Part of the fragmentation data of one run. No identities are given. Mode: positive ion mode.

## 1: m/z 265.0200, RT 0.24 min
[
• 218.9838 → 999;
• 122.0712 → 518;
• 84.0809 → 302;
• 200.9728 → 168;
• 144.0478 → 156;
• 219.9847 → 129;
• 190.9887 → 102;
• 247.0145 → 89;
• 241.9996 → 76;
• 246.1335 → 71;
• 265.0236 → 60;
• 165.1022 → 44;
• 70.0655 → 41;
• 101.0596 → 36;
• 162.9939 → 34;
• 86.0966 → 26;
• 55.0548 → 26;
• 201.9736 → 24
]

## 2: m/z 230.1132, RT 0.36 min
[
• 230.1161 → 999;
• 100.0756 → 513;
• 81.0336 → 305;
• 70.0654 → 204;
• 184.1083 → 187;
• 182.0809 → 99;
• 193.0970 → 91;
• 211.1073 → 83;
• 140.0705 → 77;
• 98.0600 → 77;
• 115.0866 → 76;
• 159.0763 → 75;
• 152.0706 → 62;
• 175.0863 → 55;
• 84.0808 → 55;
• 114.0913 → 50;
• 114.0661 → 49;
• 86.0601 → 46
]

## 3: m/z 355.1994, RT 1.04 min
[
• 355.1983 → 999;
• 178.0723 → 258;
• 206.0664 → 102;
• 84.0809 → 98;
• 262.9263 → 66
]

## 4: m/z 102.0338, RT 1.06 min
[
• 84.9598 → 999;
• 56.9653 → 235;
• 97.0076 → 147;
• 71.9522 → 131;
• 74.0603 → 78;
• 56.0499 → 43;
• 60.9581 → 23;
• 55.0547 → 23
]

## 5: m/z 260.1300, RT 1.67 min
[
• 260.1274 → 999;
• 141.0659 → 417;
• 232.1081 → 92;
• 101.0597 → 87;
• 237.9087 → 85;
• 120.0446 → 74;
• 236.8950 → 59;
• 157.0110 → 55;
• 185.0549 → 51;
• 78.0743 → 50
]

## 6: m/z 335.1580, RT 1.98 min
[
• 335.1607 → 999;
• 84.0809 → 153;
• 162.0551 → 146;
• 70.0655 → 138;
• 127.0388 → 92;
• 130.0979 → 87;
• 122.0710 → 80;
• 188.1965 → 67;
• 79.0744 → 66;
• 100.0731 → 66;
• 150.0917 → 61;
• 116.0804 → 59
]

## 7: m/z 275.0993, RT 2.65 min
[
• 229.1334 → 999;
• 275.1003 → 924;
• 140.0956 → 176;
• 84.0807 → 161;
• 128.9830 → 161;
• 117.1145 → 149;
• 116.0365 → 140
]

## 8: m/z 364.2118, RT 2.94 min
[
• 364.2126 → 999;
• 84.0809 → 38;
• 70.0655 → 37;
• 77.9593 → 18;
• 147.1174 → 17
]

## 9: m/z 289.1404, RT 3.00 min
[
• 289.1401 → 999;
• 90.9769 → 74;
• 271.1308 → 67;
• 158.0609 → 63;
• 84.0808 → 51;
• 243.1130 → 38;
• 84.9600 → 37;
• 184.0768 → 34;
• 64.9657 → 28;
• 59.0780 → 24
]

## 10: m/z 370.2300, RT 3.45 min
[
• 211.1225 → 999;
• 228.0086 → 285
]

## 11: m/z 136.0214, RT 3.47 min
[
• 136.0215 → 999;
• 91.0544 → 43;
• 107.0857 → 41;
• 70.9422 → 37;
• 111.9682 → 36;
• 93.0699 → 29;
• 79.0546 → 28;
• 107.0497 → 26;
• 107.0734 → 21
]

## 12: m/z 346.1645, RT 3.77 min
[
• 268.1327 → 999;
• 256.1330 → 992;
• 286.1430 → 624;
• 346.1623 → 620;
• 238.1225 → 564;
• 60.0448 → 551;
• 250.1224 → 480;
• 292.1330 → 404;
• 310.1438 → 300;
• 103.0390 → 275;
• 282.1481 → 268;
• 156.0809 → 156;
• 168.0807 → 156;
• 101.0594 → 137;
• 328.1523 → 137;
• 55.0547 → 131;
• 80.9479 → 125;
• 240.1394 → 118
]

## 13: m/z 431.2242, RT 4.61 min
[
• 431.2249 → 999;
• 90.9768 → 120;
• 158.9634 → 89;
• 149.9294 → 73;
• 121.1028 → 64
]

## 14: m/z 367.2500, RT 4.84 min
[
• 367.2458 → 999;
• 350.3064 → 431;
• 72.0811 → 318;
• 255.1302 → 49;
• 298.8931 → 46;
• 172.1969 → 45;
• 144.1534 → 42;
• 115.1211 → 41
]

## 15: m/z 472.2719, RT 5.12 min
[
• 449.2572 → 999;
• 431.2470 → 871;
• 80.9480 → 759;
• 413.2361 → 167;
• 450.2600 → 89;
• 432.2501 → 72;
• 121.1015 → 55;
• 322.2282 → 49;
• 62.0533 → 43;
• 266.2921 → 38;
• 108.0321 → 36;
• 62.0498 → 33
]

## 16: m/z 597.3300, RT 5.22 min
[
• 228.1021 → 999;
• 341.1860 → 989;
• 180.1020 → 416;
• 162.0548 → 328;
• 208.0600 → 228;
• 369.1818 → 141;
• 317.0220 → 97;
• 342.1904 → 91;
• 415.1561 → 89;
• 464.7330 → 74;
• 250.9714 → 71;
• 537.3212 → 62;
• 104.0222 → 62
]

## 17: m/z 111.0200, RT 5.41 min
[
• 87.0041 → 999;
• 88.0043 → 583;
• 97.0095 → 323;
• 89.0020 → 90;
• 96.0094 → 89;
• 98.0073 → 31;
• 77.9990 → 28;
• 56.9652 → 28;
• 60.0449 → 26;
• 72.9376 → 24;
• 69.0702 → 24;
• 55.0546 → 21
]

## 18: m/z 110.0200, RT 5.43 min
[
• 87.0041 → 999;
• 88.0042 → 181;
• 96.0094 → 103;
• 77.9990 → 80;
• 97.0096 → 77;
• 67.0546 → 54;
• 86.0064 → 48;
• 72.9374 → 33;
• 81.0699 → 27
]

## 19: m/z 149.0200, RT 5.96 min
[
• 149.0233 → 999;
• 121.0286 → 205;
• 93.0701 → 62;
• 105.0337 → 56;
• 105.9627 → 53;
• 126.0544 → 40
]

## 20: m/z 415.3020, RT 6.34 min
[
• 415.3029 → 999;
• 115.0366 → 326;
• 80.9481 → 16;
• 367.6933 → 13;
• 55.9396 → 11
]

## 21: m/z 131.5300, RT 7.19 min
[
• 88.0043 → 999;
• 97.0096 → 505;
• 115.9641 → 231;
• 89.0020 → 219;
• 98.0072 → 112;
• 87.0041 → 93;
• 116.9721 → 53;
• 117.9597 → 45;
• 111.0201 → 38;
• 113.9636 → 35;
• 100.0144 → 25;
• 106.0149 → 23;
• 78.9993 → 21
]

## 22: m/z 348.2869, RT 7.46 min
[
• 348.2876 → 999;
• 90.9768 → 107;
• 307.2254 → 36;
• 101.0856 → 29;
• 82.9151 → 26
]

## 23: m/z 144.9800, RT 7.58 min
[
• 121.9662 → 999;
• 62.9295 → 188;
• 103.9557 → 122;
• 144.9823 → 56;
• 120.9652 → 22
]

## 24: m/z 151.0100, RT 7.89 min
[
• 88.0043 → 999;
• 97.0096 → 542;
• 111.0204 → 316;
• 87.0041 → 301;
• 115.9641 → 209;
• 133.9750 → 128;
• 113.9638 → 99;
• 138.9801 → 92;
• 78.9989 → 42;
• 98.0135 → 42;
• 131.9745 → 33;
• 81.0701 → 25;
• 128.0187 → 24;
• 95.0855 → 23;
• 99.0132 → 23;
• 67.0545 → 22
]

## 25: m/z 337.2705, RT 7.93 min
[
• 337.2715 → 999;
• 64.9778 → 308;
• 80.9482 → 106;
• 189.0043 → 94;
• 151.1253 → 72;
• 170.9954 → 58;
• 167.8048 → 54;
• 95.0854 → 51
]

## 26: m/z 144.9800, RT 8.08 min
[
• 121.9661 → 999;
• 62.9295 → 176;
• 103.9556 → 121;
• 144.9822 → 59
]

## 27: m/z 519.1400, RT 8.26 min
[
• 299.0617 → 999;
• 167.0557 → 606;
• 91.0574 → 240;
• 73.0473 → 120;
• 281.0512 → 113;
• 344.9763 → 113;
• 90.9765 → 92;
• 461.8994 → 79;
• 110.9065 → 56
]

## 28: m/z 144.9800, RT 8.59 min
[
• 121.9661 → 999;
• 62.9294 → 200;
• 103.9555 → 120;
• 144.9821 → 56
]

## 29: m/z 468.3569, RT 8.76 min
[
• 468.3574 → 999;
• 186.0652 → 152;
• 305.2821 → 75;
• 184.8882 → 57;
• 340.6972 → 46;
• 464.0147 → 42;
• 174.0171 → 41;
• 465.3640 → 39;
• 130.9796 → 37;
• 165.1661 → 35;
• 88.9431 → 30
]

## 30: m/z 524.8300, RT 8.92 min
[
• 184.8889 → 999;
• 252.8768 → 703;
• 320.8633 → 315;
• 388.8538 → 73;
• 200.8380 → 43;
• 171.9244 → 43
]

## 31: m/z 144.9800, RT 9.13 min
[
• 121.9661 → 999;
• 62.9294 → 177;
• 103.9555 → 132;
• 144.9821 → 62
]

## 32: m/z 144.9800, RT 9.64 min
[
• 121.9662 → 999;
• 62.9295 → 174;
• 103.9556 → 109;
• 144.9822 → 62
]

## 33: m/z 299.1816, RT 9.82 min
[
• 299.1821 → 999;
• 90.9766 → 412;
• 162.9976 → 97;
• 195.0540 → 66;
• 77.8817 → 56
]

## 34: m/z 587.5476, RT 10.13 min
[
• 587.5482 → 999;
• 59.0496 → 111;
• 349.7591 → 32;
• 199.8826 → 32;
• 63.9899 → 24
]

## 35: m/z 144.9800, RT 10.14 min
[
• 121.9660 → 999;
• 62.9294 → 172;
• 103.9555 → 119;
• 144.9820 → 71
]

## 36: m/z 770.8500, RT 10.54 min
[
• 226.9513 → 999;
• 158.9644 → 561;
• 90.9766 → 434;
• 362.9284 → 139;
• 687.7143 → 96;
• 730.5246 → 91;
• 731.1824 → 89;
• 521.9760 → 83;
• 246.8589 → 82;
• 350.0155 → 79;
• 479.9527 → 79;
• 257.1538 → 75;
• 187.1014 → 75;
• 168.1163 → 67
]

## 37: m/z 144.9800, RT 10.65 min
[
• 121.9661 → 999;
• 62.9294 → 179;
• 103.9555 → 127;
• 144.9821 → 66
]

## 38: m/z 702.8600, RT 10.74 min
[
• 226.9514 → 999;
• 158.9642 → 588;
• 90.9765 → 517;
• 418.0259 → 64;
• 362.9244 → 64;
• 452.4934 → 54;
• 240.1461 → 51
]

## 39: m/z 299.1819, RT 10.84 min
[
• 299.1826 → 999;
• 162.9986 → 118;
• 90.9771 → 101;
• 135.0040 → 65;
• 229.0273 → 55
]

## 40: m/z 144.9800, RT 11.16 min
[
• 121.9661 → 999;
• 62.9294 → 171;
• 103.9555 → 129;
• 144.9821 → 67
]

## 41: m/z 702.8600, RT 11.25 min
[
• 226.9516 → 999;
• 90.9766 → 707;
• 158.9641 → 637;
• 59.0496 → 121;
• 362.9241 → 64;
• 633.4169 → 64;
• 473.8408 → 56;
• 108.0113 → 55;
• 85.0340 → 54;
• 73.9536 → 50
]

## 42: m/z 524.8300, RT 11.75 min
[
• 184.8889 → 999;
• 252.8757 → 738;
• 320.8638 → 303;
• 64.9777 → 82;
• 90.9768 → 50;
• 400.4250 → 45;
• 401.3759 → 45;
• 173.2234 → 41;
• 151.8155 → 40;
• 97.0947 → 40
]

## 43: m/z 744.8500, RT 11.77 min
[
• 200.9521 → 999;
• 64.9777 → 582;
• 336.9271 → 231;
• 158.9640 → 58;
• 90.9764 → 56;
• 226.9517 → 50;
• 404.9118 → 47
]

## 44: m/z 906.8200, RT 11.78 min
[
• 226.9515 → 999;
• 158.9641 → 570;
• 90.9767 → 511;
• 362.9257 → 181;
• 430.9161 → 119;
• 835.6656 → 25;
• 294.9396 → 24;
• 740.1222 → 21;
• 71.9067 → 21;
• 441.6832 → 21
]

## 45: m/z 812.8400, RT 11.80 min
[
• 200.9522 → 999;
• 64.9777 → 541;
• 336.9276 → 225;
• 90.9766 → 118;
• 158.9644 → 117;
• 226.9514 → 86;
• 404.9149 → 43;
• 741.6456 → 23
]

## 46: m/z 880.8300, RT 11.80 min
[
• 200.9520 → 999;
• 64.9777 → 398;
• 336.9274 → 252;
• 90.9767 → 97;
• 158.9640 → 70;
• 553.9820 → 52;
• 404.9171 → 51;
• 761.1321 → 50
]

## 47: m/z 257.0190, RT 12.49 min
[
• 111.0892 → 999;
• 189.0316 → 229;
• 84.9599 → 106;
• 143.1702 → 63;
• 119.0434 → 60
]

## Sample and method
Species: Rattus norvegicus
Acquired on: Q Exactive
Preparation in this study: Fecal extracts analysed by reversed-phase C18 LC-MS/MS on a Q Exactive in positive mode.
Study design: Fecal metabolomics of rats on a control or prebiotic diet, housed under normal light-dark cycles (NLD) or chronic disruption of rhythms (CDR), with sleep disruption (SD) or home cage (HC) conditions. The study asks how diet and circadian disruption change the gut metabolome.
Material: feces
Treatment: prebiotic diet
Title: ONR Primary - Rat - fecal
Repository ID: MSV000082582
